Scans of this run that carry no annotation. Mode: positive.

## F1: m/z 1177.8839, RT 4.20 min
Major (over 10%): m/z 357.278,358.280,785.591,786.595
Minor (up to 10%): m/z 161.131,195.137,215.179,221.153,247.168,275.199,321.256,339.267,340.267,359.286,375.288,376.295,767.578,787.595

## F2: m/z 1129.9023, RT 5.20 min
Major (over 10%): m/z 341.284,359.293,360.300
Minor (up to 10%): m/z 95.084,121.101,135.117,149.132,163.147,175.150,177.162,181.123,189.165,195.139,203.183,205.159,209.153,213.162,217.197,223.165,249.184,263.201,277.217,323.270,342.287,361.301,735.589,753.602,754.608

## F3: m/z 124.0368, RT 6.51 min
Major (over 10%): m/z 124.036,124.087
Minor (up to 10%): m/z 123.057

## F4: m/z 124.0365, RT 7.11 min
Major (over 10%): m/z 113.959,115.966,124.039

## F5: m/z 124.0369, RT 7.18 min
Major (over 10%): m/z 80.042,124.037

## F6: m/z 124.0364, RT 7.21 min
Major (over 10%): m/z 116.985,124.036

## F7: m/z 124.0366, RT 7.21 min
Major (over 10%): m/z 84.054,97.003,124.037

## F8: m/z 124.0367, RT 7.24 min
Major (over 10%): m/z 123.090,124.038,124.087

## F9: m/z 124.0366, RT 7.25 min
Major (over 10%): m/z 74.939,83.059,115.971,124.035

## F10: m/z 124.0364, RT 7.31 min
Major (over 10%): m/z 123.087,124.038,124.086
Minor (up to 10%): m/z 123.051

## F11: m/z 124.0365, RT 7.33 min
Major (over 10%): m/z 124.034,124.087
Minor (up to 10%): m/z 124.124

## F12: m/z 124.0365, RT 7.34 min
Major (over 10%): m/z 83.060,124.036

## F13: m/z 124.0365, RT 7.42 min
Major (over 10%): m/z 83.062,107.058,124.037

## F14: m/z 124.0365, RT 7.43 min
Major (over 10%): m/z 83.060,124.037

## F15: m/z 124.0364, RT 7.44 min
Major (over 10%): m/z 123.081,124.035,124.085
Minor (up to 10%): m/z 123.960

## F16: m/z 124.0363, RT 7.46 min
Major (over 10%): m/z 80.048,96.043,107.059,124.038

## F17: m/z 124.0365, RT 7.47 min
Major (over 10%): m/z 84.042,124.037

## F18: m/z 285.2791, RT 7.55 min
Major (over 10%): m/z 285.280
Minor (up to 10%): m/z 81.070,83.048,83.085,85.102,89.060,97.103,109.098,121.081,121.104,127.077,137.060,153.124,160.990,179.172,192.113,196.090,196.174,206.183,211.097,213.978,219.191,222.108,223.141,241.268,265.252,266.013,283.157

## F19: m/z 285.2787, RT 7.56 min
Major (over 10%): m/z 85.101,87.042,89.058,183.066,201.100,237.986,285.280
Minor (up to 10%): m/z 83.050,103.071,107.084,123.111,126.096,135.110,149.122,151.116,160.116,175.118,191.167,205.177,205.201,215.197,221.117,247.252,251.889,254.838,262.897,265.249,283.226

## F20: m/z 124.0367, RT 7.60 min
Major (over 10%): m/z 83.061,107.060,124.037

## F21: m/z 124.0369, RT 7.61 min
Major (over 10%): m/z 83.061,115.944,124.040

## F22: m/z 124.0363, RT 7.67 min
Major (over 10%): m/z 107.013,124.034

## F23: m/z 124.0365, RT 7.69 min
Major (over 10%): m/z 123.094,124.088
Minor (up to 10%): m/z 124.033,124.045,124.124

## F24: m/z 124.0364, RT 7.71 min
Major (over 10%): m/z 124.037
Minor (up to 10%): m/z 112.029

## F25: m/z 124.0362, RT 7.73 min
Major (over 10%): m/z 124.036
Minor (up to 10%): m/z 83.061

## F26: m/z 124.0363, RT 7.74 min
Major (over 10%): m/z 107.060,119.955,124.037

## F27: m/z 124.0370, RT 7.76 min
Major (over 10%): m/z 124.035,124.087
Minor (up to 10%): m/z 123.090,124.190

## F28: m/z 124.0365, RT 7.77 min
Major (over 10%): m/z 124.037
Minor (up to 10%): m/z 84.044

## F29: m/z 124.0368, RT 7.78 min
Major (over 10%): m/z 82.061,124.040

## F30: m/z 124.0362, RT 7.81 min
Major (over 10%): m/z 123.092,124.035,124.053,124.086

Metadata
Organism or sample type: Homo sapiens
Acquired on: maXis
Sample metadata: material: feces; method: reverse phase C18, ESI positive, maXis II; extract: methanol-water (1:1); clinical group: healthy
Data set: twin study
